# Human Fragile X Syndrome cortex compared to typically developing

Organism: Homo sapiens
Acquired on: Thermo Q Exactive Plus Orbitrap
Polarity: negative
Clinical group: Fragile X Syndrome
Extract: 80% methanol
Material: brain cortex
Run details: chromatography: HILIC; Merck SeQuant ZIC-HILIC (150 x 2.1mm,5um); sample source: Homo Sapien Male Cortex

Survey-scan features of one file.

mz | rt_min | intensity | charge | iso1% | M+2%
130.054 | 8.80 | 1.5e5 | - | - | -
168.042 | 8.80 | 1.0e5 | - | - | -
309.076 | 8.80 | 9.3e4 | - | - | -
176.040 | 8.80 | 9.2e4 | - | - | -
627.122 | 8.80 | 7.8e4 | - | - | -
313.057 | 8.80 | 6.7e4 | - | - | -
304.115 | 8.80 | 6.1e4 | - | - | -
489.143 | 8.80 | 4.5e4 | - | - | -
143.070 | 8.83 | 8.8e4 | - | - | -
252.018 | 8.83 | 4.4e4 | - | - | -
429.105 | 8.83 | 1.8e5 | - | - | -
612.171 | 8.83 | 9.6e4 | 1 | 16 | -
468.130 | 8.85 | 1.2e5 | - | - | -
152.995 | 8.85 | 1.2e5 | - | - | -
152.011 | 8.85 | 1.1e5 | - | - | -
240.045 | 8.85 | 9.6e4 | - | - | -
276.109 | 8.85 | 8.2e4 | - | - | -
469.133 | 8.85 | 6.4e4 | - | - | -
503.108 | 8.85 | 4.2e4 | - | - | -
329.112 | 8.86 | 1.7e5 | 1 | 5 | -
177.047 | 8.88 | 2.9e5 | - | - | -
147.042 | 8.88 | 2.9e5 | - | - | -
96.992 | 8.88 | 2.8e5 | - | - | -
129.091 | 8.88 | 2.3e5 | - | - | -
110.984 | 8.88 | 2.1e5 | - | - | -
315.081 | 8.88 | 1.9e5 | - | - | -
397.115 | 8.88 | 1.8e5 | 1 | 13 | -
122.984 | 8.88 | 1.5e5 | - | - | -
572.163 | 8.88 | 1.2e5 | 1 | 20 | -
357.107 | 8.88 | 9.6e4 | - | - | -
344.080 | 8.88 | 8.3e4 | - | - | -
344.066 | 8.88 | 4.1e4 | - | - | -
427.053 | 8.88 | 3.5e4 | - | - | -
451.087 | 8.88 | 8.7e4 | 1 | 11 | -
70.028 | 8.90 | 1.6e5 | - | - | -
159.065 | 8.90 | 1.2e5 | - | - | -
97.149 | 8.90 | 1.0e5 | - | - | -
80.964 | 8.90 | 8.4e4 | - | - | -
389.097 | 8.90 | 8.3e4 | 1 | 6 | -
549.182 | 8.90 | 5.3e4 | - | - | -
